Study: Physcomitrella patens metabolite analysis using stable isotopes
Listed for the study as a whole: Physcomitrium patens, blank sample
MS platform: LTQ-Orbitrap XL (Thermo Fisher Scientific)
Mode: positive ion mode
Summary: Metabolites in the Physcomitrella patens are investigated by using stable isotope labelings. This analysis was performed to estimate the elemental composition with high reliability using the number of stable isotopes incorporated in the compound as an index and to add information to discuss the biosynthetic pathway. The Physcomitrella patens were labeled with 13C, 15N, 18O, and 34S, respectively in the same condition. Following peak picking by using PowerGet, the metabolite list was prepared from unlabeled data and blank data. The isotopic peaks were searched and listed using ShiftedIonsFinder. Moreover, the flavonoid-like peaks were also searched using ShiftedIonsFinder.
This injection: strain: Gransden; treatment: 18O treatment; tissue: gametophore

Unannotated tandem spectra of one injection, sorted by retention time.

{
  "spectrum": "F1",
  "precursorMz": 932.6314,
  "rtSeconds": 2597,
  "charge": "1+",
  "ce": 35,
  "ions": [[591.197,10000],[573.464,3474],[313.371,2004],[335.303,1694],[735.386,762]]
}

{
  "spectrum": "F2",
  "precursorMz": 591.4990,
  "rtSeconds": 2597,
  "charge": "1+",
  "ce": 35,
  "ions": [[573.361,10000],[313.307,6528],[335.260,5894],[261.312,3672],[317.312,1663],[243.294,1088],[517.453,251],[279.292,223]]
}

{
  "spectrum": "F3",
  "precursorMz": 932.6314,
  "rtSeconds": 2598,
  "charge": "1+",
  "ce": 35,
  "ions": [[591.290,10000],[592.299,9360],[313.286,8799],[573.591,8564],[683.364,6416],[914.859,6167],[590.689,5913],[653.401,4814],[917.117,4443],[734.881,4067]]
}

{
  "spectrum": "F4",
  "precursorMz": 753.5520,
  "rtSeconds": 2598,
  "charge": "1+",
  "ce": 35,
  "ions": [[734.905,10000],[735.747,4622],[591.321,4514],[733.276,2986],[611.633,2717],[717.477,2717],[497.196,2681],[641.589,2213],[712.226,2207],[612.573,2079]]
}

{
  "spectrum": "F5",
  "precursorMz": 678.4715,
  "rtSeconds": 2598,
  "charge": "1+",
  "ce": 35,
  "ions": [[660.733,10000],[496.493,5674],[478.257,5112],[422.299,4275],[659.742,3945],[541.279,2495],[495.278,2434],[405.697,2328],[433.688,1770],[196.163,1459]]
}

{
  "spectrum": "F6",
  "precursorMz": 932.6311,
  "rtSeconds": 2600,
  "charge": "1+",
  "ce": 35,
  "ions": [[591.326,10000],[573.346,4661],[653.040,4514],[681.400,4209],[771.605,3035],[335.405,2812],[592.092,2725],[653.667,2527],[883.105,2029],[574.374,1887]]
}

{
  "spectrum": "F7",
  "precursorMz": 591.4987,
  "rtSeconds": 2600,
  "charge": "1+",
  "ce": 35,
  "ions": [[573.376,10000],[313.338,6675],[335.232,5972],[261.232,3130],[317.350,1610],[243.237,867],[279.325,425],[299.370,251],[187.195,206]]
}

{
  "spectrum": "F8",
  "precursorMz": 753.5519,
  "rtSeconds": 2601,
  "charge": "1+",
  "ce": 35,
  "ions": [[735.469,10000],[717.264,6777],[734.317,4927],[591.361,3918],[423.211,2925],[633.210,2654],[366.314,2590],[698.984,2235],[681.516,1868],[703.614,1840]]
}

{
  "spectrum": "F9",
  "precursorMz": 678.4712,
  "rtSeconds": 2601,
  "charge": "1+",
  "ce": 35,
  "ions": [[618.580,10000],[659.652,9004],[660.740,8960],[421.448,6499],[422.361,6460],[661.413,6108],[620.363,5469],[432.402,5044],[537.301,4800],[606.925,4248]]
}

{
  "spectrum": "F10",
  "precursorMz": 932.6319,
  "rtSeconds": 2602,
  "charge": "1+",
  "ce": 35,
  "ions": [[591.274,10000],[573.509,4043],[335.345,2159],[313.289,1949],[590.536,1135],[735.530,596]]
}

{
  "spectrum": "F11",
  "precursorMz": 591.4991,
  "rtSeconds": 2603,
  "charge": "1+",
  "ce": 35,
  "ions": [[573.386,10000],[313.309,6724],[335.268,6016],[261.233,3323],[317.334,1780],[243.213,961],[279.241,295],[517.390,256],[299.322,232]]
}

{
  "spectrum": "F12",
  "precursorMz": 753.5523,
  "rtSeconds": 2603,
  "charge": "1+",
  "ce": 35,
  "ions": [[735.480,10000],[717.184,4250],[734.489,4089],[499.504,2297],[693.351,2189],[657.352,2124],[732.039,2023],[675.287,1842],[699.604,1761],[519.083,1530]]
}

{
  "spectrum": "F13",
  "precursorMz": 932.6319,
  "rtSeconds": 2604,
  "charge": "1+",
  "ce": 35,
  "ions": [[591.293,10000],[592.378,7417],[573.593,6304],[771.494,4739],[335.852,3984],[653.455,3958],[681.366,3909],[655.419,3386],[915.557,2981],[682.417,2534]]
}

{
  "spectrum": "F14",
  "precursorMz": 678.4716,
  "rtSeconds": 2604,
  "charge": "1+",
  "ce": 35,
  "ions": [[496.273,10000],[660.685,7427],[659.844,5088],[491.229,4692],[422.270,3950],[295.106,3147],[402.141,3098],[597.055,3003],[550.130,2725],[515.537,2722]]
}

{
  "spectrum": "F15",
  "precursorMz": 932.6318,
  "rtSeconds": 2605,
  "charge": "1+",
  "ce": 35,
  "ions": [[591.213,10000],[573.390,3872],[335.282,2198],[313.282,1948],[735.559,317],[734.928,309],[317.341,219]]
}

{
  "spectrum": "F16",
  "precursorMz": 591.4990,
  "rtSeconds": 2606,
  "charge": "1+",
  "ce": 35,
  "ions": [[573.360,10000],[313.390,6611],[335.221,6143],[261.194,2812],[317.223,2070],[243.272,753],[279.253,336],[517.315,229]]
}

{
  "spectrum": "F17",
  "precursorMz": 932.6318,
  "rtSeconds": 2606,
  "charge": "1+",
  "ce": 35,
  "ions": [[591.165,10000],[573.419,5503],[655.457,4775],[681.783,2676],[734.128,2432],[683.468,2156],[335.198,2019],[313.300,2001],[830.637,1779],[592.202,1556]]
}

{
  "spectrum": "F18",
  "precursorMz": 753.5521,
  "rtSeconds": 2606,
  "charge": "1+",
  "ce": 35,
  "ions": [[735.507,10000],[734.896,9380],[611.245,5054],[717.719,3381],[716.196,3359],[685.366,2585],[497.397,2264],[675.057,2084],[460.955,1831],[439.503,1744]]
}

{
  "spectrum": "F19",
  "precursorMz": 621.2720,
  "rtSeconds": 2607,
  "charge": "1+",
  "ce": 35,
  "ions": [[561.336,10000],[593.340,2778],[562.314,899],[589.180,834],[533.313,564],[594.337,394],[529.179,273],[487.336,259]]
}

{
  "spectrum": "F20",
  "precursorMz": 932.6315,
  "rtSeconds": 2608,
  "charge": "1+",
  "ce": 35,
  "ions": [[591.323,10000],[573.403,4290],[335.326,2473],[313.376,2286],[590.689,2135],[735.303,762],[317.322,281]]
}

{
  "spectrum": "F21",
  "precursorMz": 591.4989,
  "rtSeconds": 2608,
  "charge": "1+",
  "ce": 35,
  "ions": [[573.389,10000],[313.349,7622],[335.303,6670],[261.211,3298],[317.280,1742],[243.207,762],[279.331,335],[499.468,325],[187.228,213]]
}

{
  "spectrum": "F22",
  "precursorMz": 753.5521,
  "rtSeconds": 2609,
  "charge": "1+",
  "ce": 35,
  "ions": [[735.491,10000],[734.816,6675],[313.119,2876],[717.510,2827],[675.758,2288],[590.996,2007],[541.135,1846],[425.270,1842],[627.502,1794],[588.593,1597]]
}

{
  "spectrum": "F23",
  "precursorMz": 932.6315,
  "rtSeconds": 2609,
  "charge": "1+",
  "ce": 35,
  "ions": [[591.205,10000],[681.645,4419],[573.820,4111],[592.382,3193],[653.560,1917],[655.227,1888],[887.360,1672],[771.480,1614],[417.489,1301],[621.621,1183]]
}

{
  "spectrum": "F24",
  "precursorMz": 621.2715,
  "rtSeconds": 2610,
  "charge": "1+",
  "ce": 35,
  "ions": [[561.282,10000],[593.307,2732],[562.279,1050],[589.287,916],[533.312,544],[594.373,367],[529.159,252]]
}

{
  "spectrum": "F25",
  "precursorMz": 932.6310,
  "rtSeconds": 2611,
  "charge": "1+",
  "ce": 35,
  "ions": [[591.241,10000],[573.367,3684],[313.339,1951],[335.217,1919],[735.417,561]]
}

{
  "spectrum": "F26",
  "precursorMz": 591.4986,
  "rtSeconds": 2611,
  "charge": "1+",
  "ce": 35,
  "ions": [[573.380,10000],[313.328,6162],[335.199,5640],[261.214,2473],[317.301,1581],[243.244,619],[279.313,334],[299.260,294],[499.439,205]]
}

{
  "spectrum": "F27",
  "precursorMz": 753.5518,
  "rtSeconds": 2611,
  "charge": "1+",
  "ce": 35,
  "ions": [[735.204,10000],[732.423,3513],[675.349,3108],[699.464,2445],[307.150,2318],[717.419,2305],[720.992,1982],[479.190,1967],[611.575,1943],[477.243,1393]]
}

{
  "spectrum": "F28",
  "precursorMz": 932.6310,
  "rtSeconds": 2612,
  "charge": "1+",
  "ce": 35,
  "ions": [[591.342,10000],[681.303,7427],[573.802,4065],[896.764,2465],[914.697,2434],[653.448,2362],[336.417,2327],[888.777,1902],[682.316,1803],[897.962,1432]]
}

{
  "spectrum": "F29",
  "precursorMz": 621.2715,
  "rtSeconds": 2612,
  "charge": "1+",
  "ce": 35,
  "ions": [[561.293,10000],[593.326,2607],[589.242,1080],[562.364,985],[533.308,532],[594.285,332],[529.229,266]]
}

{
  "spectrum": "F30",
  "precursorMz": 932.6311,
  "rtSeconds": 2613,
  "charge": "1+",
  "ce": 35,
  "ions": [[591.187,10000],[573.366,4045],[313.362,2135],[335.200,1803],[735.316,656],[753.032,302]]
}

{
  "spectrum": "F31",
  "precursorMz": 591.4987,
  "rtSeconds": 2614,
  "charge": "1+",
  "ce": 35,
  "ions": [[573.445,10000],[313.342,7637],[335.241,6816],[261.194,3555],[317.348,1791],[243.303,921],[279.188,290],[299.318,283],[499.369,200]]
}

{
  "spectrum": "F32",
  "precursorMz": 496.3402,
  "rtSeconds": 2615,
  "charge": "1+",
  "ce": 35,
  "ions": [[478.294,10000],[184.183,2827]]
}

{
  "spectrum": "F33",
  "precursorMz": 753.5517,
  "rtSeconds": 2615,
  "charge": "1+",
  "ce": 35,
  "ions": [[735.410,10000],[717.227,2318],[497.241,2279],[693.369,2019],[671.960,1851],[699.279,1534],[537.210,1486],[313.371,1311],[570.653,1249],[273.124,1076]]
}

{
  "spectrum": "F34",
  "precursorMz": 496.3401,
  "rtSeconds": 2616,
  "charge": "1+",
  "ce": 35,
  "ions": [[478.421,10000],[184.154,3289],[479.466,1104]]
}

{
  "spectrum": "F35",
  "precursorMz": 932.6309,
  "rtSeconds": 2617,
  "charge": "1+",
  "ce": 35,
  "ions": [[591.333,10000],[573.344,5435],[914.170,3787],[655.093,2922],[821.007,2448],[850.344,2201],[373.242,2142],[886.243,2118],[735.429,2046],[851.061,1833]]
}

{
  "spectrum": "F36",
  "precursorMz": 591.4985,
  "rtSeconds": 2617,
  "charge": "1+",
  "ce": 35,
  "ions": [[573.438,10000],[313.328,7183],[335.268,7061],[261.273,3813],[317.344,1919],[243.161,731],[517.368,314],[311.365,285],[279.193,271],[277.254,208]]
}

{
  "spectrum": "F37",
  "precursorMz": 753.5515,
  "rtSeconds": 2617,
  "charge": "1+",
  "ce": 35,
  "ions": [[735.145,10000],[675.313,7168],[699.381,4893],[687.544,2581],[313.247,2435],[657.375,1987],[497.360,1790],[461.554,1682],[735.788,1643],[505.334,1614]]
}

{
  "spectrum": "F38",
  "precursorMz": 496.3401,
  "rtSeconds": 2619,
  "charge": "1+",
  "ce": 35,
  "ions": [[478.347,10000],[184.167,3389],[479.358,2134],[477.693,692],[185.195,213]]
}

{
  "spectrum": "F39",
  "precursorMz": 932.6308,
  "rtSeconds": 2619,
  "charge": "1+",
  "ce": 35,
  "ions": [[591.317,10000],[653.611,5542],[573.512,3416],[811.552,2554],[335.201,2423],[849.485,2035],[313.341,2017],[538.605,1914],[576.009,1884],[523.475,1538]]
}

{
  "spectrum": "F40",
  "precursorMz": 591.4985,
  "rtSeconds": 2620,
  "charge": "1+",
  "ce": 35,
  "ions": [[573.398,10000],[313.330,7788],[335.257,6909],[261.226,3184],[317.327,1869],[499.474,490],[279.338,247],[299.339,246]]
}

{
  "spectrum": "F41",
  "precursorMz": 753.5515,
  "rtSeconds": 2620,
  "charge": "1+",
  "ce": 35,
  "ions": [[735.474,10000],[734.783,1843],[732.710,1564],[443.332,1509],[729.538,1376],[718.827,1354],[497.951,1307],[466.887,1213],[696.523,1165],[707.206,1108]]
}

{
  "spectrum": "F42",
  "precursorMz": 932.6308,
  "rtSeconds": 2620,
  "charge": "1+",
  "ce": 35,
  "ions": [[591.402,10000],[681.505,4702],[573.705,4148],[915.734,2979],[771.394,2671],[436.297,2417],[914.997,2354],[763.294,2251],[734.572,1747],[653.325,1677]]
}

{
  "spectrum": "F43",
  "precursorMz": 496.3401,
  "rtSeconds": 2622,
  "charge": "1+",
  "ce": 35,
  "ions": [[478.334,10000],[184.101,3638],[479.393,1625]]
}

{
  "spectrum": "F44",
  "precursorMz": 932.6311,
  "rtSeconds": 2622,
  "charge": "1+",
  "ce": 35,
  "ions": [[591.413,10000],[573.465,3240],[784.229,1727],[724.536,1356],[914.083,1328],[621.277,1085],[313.361,957],[865.090,836],[688.299,803],[675.077,803]]
}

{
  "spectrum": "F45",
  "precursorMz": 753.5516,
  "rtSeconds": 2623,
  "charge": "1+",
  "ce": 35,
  "ions": [[735.364,10000],[717.734,3647],[675.522,3455],[527.501,3416],[573.312,2450],[443.421,2391],[641.420,2313],[479.216,2301],[435.479,2135],[715.549,2057]]
}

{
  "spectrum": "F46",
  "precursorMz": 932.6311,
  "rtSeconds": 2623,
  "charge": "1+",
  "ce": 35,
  "ions": [[591.303,10000],[575.444,2332],[313.306,2085],[573.541,1906],[914.295,1798],[464.393,1708],[735.518,1530],[681.751,1411],[335.238,1357],[771.601,1343]]
}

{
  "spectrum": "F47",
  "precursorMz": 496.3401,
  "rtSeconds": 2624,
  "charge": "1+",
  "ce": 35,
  "ions": [[478.309,10000],[184.082,3630],[479.364,1962]]
}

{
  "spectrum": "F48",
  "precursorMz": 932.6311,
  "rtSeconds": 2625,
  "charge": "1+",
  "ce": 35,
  "ions": [[591.406,10000],[914.392,6958],[573.415,6226],[335.307,3184],[313.362,3135],[583.311,2957],[683.265,2666],[895.201,2537],[595.029,2483],[481.303,2417]]
}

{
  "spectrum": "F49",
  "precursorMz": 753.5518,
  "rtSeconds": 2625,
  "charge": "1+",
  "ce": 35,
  "ions": [[735.172,10000],[675.042,3635],[717.156,3198],[732.808,3030],[497.405,2937],[738.409,2898],[709.389,2493],[731.633,2300],[633.246,1875],[609.337,1869]]
}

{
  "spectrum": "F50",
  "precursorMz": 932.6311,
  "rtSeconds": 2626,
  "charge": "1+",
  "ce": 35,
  "ions": [[591.378,10000],[771.518,5073],[655.398,3853],[888.676,3467],[829.771,3137],[653.433,2603],[735.582,2369],[654.564,2257],[651.347,2091],[732.008,2083]]
}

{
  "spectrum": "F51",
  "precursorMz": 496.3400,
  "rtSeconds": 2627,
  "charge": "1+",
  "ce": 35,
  "ions": [[478.367,10000],[184.086,3386],[479.362,1713]]
}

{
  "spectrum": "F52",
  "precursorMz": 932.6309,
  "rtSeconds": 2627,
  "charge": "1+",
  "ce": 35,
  "ions": [[591.117,10000],[861.701,7632],[888.716,4688],[735.434,4246],[914.380,4241],[923.268,3853],[681.359,3191],[911.498,3188],[846.053,3037],[894.529,2991]]
}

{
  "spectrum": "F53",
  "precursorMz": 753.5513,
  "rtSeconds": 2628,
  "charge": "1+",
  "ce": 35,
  "ions": [[735.465,10000],[479.025,2335],[717.452,2174],[537.385,2047],[641.549,1914],[315.163,1740],[681.391,1702],[675.214,1519],[497.285,1451],[716.458,1349]]
}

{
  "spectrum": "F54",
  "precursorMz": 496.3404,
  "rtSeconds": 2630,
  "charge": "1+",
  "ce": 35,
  "ions": [[478.320,10000],[184.149,3660],[479.461,1754],[453.798,315],[333.180,221]]
}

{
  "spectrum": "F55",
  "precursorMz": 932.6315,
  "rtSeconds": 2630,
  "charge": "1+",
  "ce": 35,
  "ions": [[591.295,10000],[914.457,6445],[590.684,5239],[784.178,4675],[866.286,4565],[313.083,3972],[910.239,3347],[880.235,2871],[670.148,2502],[435.503,2317]]
}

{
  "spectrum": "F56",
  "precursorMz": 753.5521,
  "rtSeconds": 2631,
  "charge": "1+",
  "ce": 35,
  "ions": [[735.266,10000],[497.267,4707],[689.907,2250],[313.379,1888],[439.357,1819],[571.334,1810],[633.510,1722],[387.241,1515],[657.527,1512],[675.368,1442]]
}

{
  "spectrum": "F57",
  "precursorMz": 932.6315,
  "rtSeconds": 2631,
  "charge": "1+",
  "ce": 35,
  "ions": [[573.312,10000],[591.301,8779],[655.384,8550],[653.503,8530],[896.884,6143],[897.886,5767],[574.023,5532],[924.039,5420],[681.591,5317],[519.431,4971]]
}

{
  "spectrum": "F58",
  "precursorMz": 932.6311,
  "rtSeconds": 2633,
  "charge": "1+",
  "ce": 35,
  "ions": [[591.243,10000],[573.457,3855],[313.293,2273],[335.220,1730],[735.226,630]]
}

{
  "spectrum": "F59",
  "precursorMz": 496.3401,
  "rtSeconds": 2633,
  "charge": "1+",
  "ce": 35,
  "ions": [[478.318,10000],[184.059,3547],[333.039,249]]
}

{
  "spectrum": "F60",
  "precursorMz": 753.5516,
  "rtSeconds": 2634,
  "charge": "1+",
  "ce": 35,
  "ions": [[735.564,10000],[497.472,3291],[717.690,2578],[734.900,2257],[700.503,2246],[744.413,1672],[699.148,1671],[581.633,1575],[675.325,1575],[527.586,1276]]
}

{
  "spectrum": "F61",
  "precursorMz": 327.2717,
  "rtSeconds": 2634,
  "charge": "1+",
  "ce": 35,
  "ions": [[309.253,10000],[249.180,873],[227.119,601],[213.160,576],[291.229,415],[281.194,351],[129.061,320],[143.177,302],[199.129,249],[155.072,233]]
}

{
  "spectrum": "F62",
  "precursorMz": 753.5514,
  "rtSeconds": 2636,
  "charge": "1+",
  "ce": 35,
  "ions": [[735.323,10000],[717.545,3933],[675.410,3413],[736.308,3103],[405.316,3091],[497.442,2629],[563.604,2421],[712.349,2244],[544.229,1830],[661.466,1797]]
}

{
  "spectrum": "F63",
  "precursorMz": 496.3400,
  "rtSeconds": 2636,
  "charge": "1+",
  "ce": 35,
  "ions": [[478.360,10000],[184.085,3208],[333.252,282],[479.249,219]]
}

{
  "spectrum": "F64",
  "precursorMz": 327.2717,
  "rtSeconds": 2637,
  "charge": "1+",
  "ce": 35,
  "ions": [[309.168,10000],[249.177,837],[213.177,617],[227.197,411],[129.042,384],[291.253,331],[281.171,327],[143.080,288],[155.129,232],[141.168,210]]
}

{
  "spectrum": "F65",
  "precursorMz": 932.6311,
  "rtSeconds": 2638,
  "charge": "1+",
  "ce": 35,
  "ions": [[591.170,10000],[573.405,3582],[313.265,1879],[335.309,1670],[735.294,696]]
}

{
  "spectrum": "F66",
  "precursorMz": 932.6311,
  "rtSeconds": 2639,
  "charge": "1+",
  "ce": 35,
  "ions": [[591.280,10000],[592.282,4695],[573.974,3918],[653.561,3203],[681.534,3188],[596.591,3035],[915.663,2961],[656.497,2791],[623.291,2751],[574.744,2712]]
}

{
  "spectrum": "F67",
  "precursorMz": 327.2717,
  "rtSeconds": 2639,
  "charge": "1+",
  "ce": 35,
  "ions": [[309.192,10000],[249.268,850],[227.124,670],[213.083,598],[143.141,342],[281.055,307],[129.168,244],[157.116,227]]
}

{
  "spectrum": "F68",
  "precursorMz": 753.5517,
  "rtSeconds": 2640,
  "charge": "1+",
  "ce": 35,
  "ions": [[735.271,10000],[703.648,7388],[744.151,2277],[527.348,2275],[717.291,2118],[641.800,1792],[497.246,1760],[435.315,1603],[736.595,1598],[685.609,1523]]
}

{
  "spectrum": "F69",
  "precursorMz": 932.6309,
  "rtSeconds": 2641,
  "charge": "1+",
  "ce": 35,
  "ions": [[591.300,10000],[573.530,4260],[313.241,2028],[335.332,1882],[590.651,1361],[735.419,809],[317.294,208]]
}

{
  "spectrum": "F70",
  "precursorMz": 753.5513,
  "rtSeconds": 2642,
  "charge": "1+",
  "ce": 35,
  "ions": [[734.857,10000],[699.326,5776],[716.953,5264],[497.456,3879],[514.483,3857],[735.569,3596],[711.521,3271],[573.436,3269],[702.861,3113],[720.711,3062]]
}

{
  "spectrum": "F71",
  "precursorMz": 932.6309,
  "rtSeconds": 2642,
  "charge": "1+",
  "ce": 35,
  "ions": [[591.185,10000],[681.434,3550],[873.912,3149],[771.639,2654],[914.446,2510],[915.687,2505],[592.338,2454],[655.499,2208],[897.815,1957],[437.194,1860]]
}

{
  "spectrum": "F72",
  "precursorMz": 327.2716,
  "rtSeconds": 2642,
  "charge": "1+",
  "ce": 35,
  "ions": [[309.147,10000],[249.150,703],[213.020,694],[227.170,562],[129.161,396],[155.029,349],[291.198,349],[281.205,331],[143.069,278],[123.077,254]]
}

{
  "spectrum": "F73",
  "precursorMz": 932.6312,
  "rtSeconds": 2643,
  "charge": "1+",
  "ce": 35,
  "ions": [[591.187,10000],[573.436,3857],[313.379,1805],[335.242,1555],[735.499,380]]
}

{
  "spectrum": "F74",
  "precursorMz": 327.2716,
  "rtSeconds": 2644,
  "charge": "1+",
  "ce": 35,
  "ions": [[309.255,10000],[249.197,982],[213.235,558],[227.039,508],[291.252,427],[281.272,390],[129.143,371],[143.156,232],[155.112,221],[123.093,209]]
}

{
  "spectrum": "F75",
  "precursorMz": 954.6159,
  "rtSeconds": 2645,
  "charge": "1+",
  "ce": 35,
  "ions": [[613.250,10000],[697.388,5625],[935.802,4688],[698.740,2744],[709.064,2493],[693.417,2296],[595.408,2279],[699.759,2133],[692.523,2036],[918.047,1973]]
}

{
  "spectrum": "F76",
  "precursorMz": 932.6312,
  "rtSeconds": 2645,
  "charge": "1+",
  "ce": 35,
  "ions": [[591.053,10000],[915.473,2632],[770.975,2617],[774.406,2372],[876.690,2153],[335.209,2095],[573.106,2072],[636.603,1935],[683.537,1758],[569.673,1667]]
}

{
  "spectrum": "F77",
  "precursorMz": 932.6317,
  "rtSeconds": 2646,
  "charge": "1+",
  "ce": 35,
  "ions": [[591.366,10000],[573.453,3994],[313.381,2390],[335.182,2026],[590.658,1130],[735.337,768],[317.247,267],[752.943,245]]
}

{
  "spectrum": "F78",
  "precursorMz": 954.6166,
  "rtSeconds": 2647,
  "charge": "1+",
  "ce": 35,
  "ions": [[613.393,10000],[935.926,2125],[937.387,2123],[917.721,2089],[775.241,1525],[721.826,1444],[782.426,1398],[808.552,1140],[890.915,1015],[595.453,1002]]
}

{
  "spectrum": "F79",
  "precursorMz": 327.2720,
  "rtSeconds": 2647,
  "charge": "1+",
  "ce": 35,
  "ions": [[309.153,10000],[249.174,821],[213.197,688],[227.212,484],[281.178,461],[291.234,328],[143.058,300],[129.131,297],[155.128,281],[111.151,241]]
}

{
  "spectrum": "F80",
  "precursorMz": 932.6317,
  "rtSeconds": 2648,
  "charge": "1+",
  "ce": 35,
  "ions": [[681.470,10000],[915.509,7754],[811.246,4873],[653.318,3806],[924.442,2920],[592.415,2676],[562.590,2441],[632.092,2223],[879.769,2195],[573.607,2123]]
}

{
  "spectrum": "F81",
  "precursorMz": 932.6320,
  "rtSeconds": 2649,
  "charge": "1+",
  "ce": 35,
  "ions": [[591.292,10000],[573.400,4231],[313.337,2598],[335.316,2362],[590.614,1332],[735.352,791]]
}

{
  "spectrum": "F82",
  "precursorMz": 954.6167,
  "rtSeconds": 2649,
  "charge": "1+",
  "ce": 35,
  "ions": [[613.402,10000],[935.930,7192],[697.433,2385],[595.271,1996],[918.574,1830],[919.932,1495],[838.246,1475],[917.721,1384],[757.609,1331],[864.679,1307]]
}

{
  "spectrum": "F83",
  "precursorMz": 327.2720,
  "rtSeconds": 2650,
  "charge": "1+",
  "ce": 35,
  "ions": [[309.172,10000],[249.122,997],[227.125,545],[213.073,527],[281.166,350],[129.117,348],[291.256,334],[155.141,283],[143.082,214]]
}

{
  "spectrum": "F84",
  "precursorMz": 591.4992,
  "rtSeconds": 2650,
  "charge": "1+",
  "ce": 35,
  "ions": [[573.410,10000],[313.361,6509],[335.292,5923],[261.246,3030],[317.327,1719],[243.269,875],[279.291,486]]
}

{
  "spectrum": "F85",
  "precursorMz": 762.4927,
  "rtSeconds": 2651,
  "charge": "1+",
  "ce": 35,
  "ions": [[621.482,10000],[730.411,5542],[589.345,2693],[620.874,1512],[729.775,1002],[743.425,406],[744.401,210]]
}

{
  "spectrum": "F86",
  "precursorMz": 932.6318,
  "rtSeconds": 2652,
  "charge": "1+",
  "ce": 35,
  "ions": [[591.198,10000],[573.390,3765],[313.266,2078],[335.234,1981],[735.382,736],[753.054,232]]
}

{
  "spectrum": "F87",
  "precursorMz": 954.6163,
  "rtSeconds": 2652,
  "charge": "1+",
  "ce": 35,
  "ions": [[613.367,10000],[935.861,2786],[936.922,1533],[873.719,1366],[813.626,1060],[872.713,947],[701.320,826],[595.283,807],[821.429,761],[667.690,731]]
}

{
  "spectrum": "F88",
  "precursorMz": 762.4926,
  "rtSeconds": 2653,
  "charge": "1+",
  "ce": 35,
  "ions": [[621.492,10000],[730.249,6987],[589.457,2788],[620.890,1111],[743.439,283]]
}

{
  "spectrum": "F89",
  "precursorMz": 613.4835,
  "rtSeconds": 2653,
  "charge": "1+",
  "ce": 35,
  "ions": [[595.464,10000],[521.449,3396],[503.359,1919],[539.548,1785],[543.442,1094],[577.516,971],[557.437,967],[335.315,911],[337.281,862],[489.478,750]]
}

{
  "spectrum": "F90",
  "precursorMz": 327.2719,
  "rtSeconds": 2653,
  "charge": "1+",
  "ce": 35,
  "ions": [[309.156,10000],[249.216,948],[213.163,565],[227.123,461],[291.327,410],[155.163,370],[129.105,322],[143.017,297],[281.046,291],[169.212,230]]
}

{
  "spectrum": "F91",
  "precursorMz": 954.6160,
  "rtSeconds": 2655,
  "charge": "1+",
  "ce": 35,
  "ions": [[613.432,10000],[595.499,1460],[757.303,801],[335.291,463],[521.466,266]]
}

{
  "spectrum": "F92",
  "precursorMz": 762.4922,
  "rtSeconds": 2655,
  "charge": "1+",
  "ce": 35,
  "ions": [[621.445,10000],[730.227,6143],[589.429,2915]]
}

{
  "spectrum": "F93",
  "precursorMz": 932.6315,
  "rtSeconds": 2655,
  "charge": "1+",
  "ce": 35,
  "ions": [[591.455,10000],[573.401,8999],[783.172,5547],[681.404,3186],[802.343,2429],[564.119,2339],[846.094,2225],[655.309,2224],[653.541,1772],[675.424,1566]]
}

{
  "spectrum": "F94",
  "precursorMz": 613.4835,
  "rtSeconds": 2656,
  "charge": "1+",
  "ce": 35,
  "ions": [[595.444,10000],[521.383,3066],[539.464,1865],[503.380,1375],[557.509,1060],[337.407,1031],[489.350,975],[335.347,955],[543.477,719],[333.310,619]]
}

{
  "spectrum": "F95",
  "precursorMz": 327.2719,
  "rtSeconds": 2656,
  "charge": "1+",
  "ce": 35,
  "ions": [[309.180,10000],[213.046,695],[291.241,518],[227.052,487],[281.182,409],[129.111,382],[143.091,351],[199.109,206],[111.021,205]]
}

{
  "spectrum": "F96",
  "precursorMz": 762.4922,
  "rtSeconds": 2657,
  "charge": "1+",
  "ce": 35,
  "ions": [[621.379,10000],[730.279,6074],[622.376,2891],[589.346,2277],[731.259,1804],[590.481,845],[743.357,388],[744.288,330],[277.214,209]]
}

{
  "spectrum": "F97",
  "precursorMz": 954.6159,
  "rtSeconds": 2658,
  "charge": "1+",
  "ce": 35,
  "ions": [[613.503,10000],[935.909,3616],[757.497,3213],[595.401,2505],[907.792,1630],[552.258,1571],[405.135,1492],[333.415,1438],[660.246,1323],[721.561,1273]]
}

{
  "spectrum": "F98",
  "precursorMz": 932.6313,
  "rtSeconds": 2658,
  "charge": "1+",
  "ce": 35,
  "ions": [[591.403,10000],[335.255,3718],[769.870,3716],[815.709,3472],[655.418,2625],[681.315,2375],[573.639,2131],[894.708,1520],[586.460,1301],[818.572,1289]]
}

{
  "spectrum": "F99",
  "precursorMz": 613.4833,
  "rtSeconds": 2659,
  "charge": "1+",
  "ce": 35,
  "ions": [[595.410,10000],[521.482,3711],[539.427,2988],[503.407,1691],[335.309,787],[337.265,745],[577.327,743],[557.508,736],[489.402,705],[517.389,614]]
}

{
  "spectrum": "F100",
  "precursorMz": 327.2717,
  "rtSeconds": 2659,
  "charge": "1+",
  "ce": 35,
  "ions": [[309.207,10000],[249.186,986],[227.061,604],[213.041,505],[128.962,490],[291.277,423],[281.217,387],[143.089,334],[111.105,263],[155.078,244]]
}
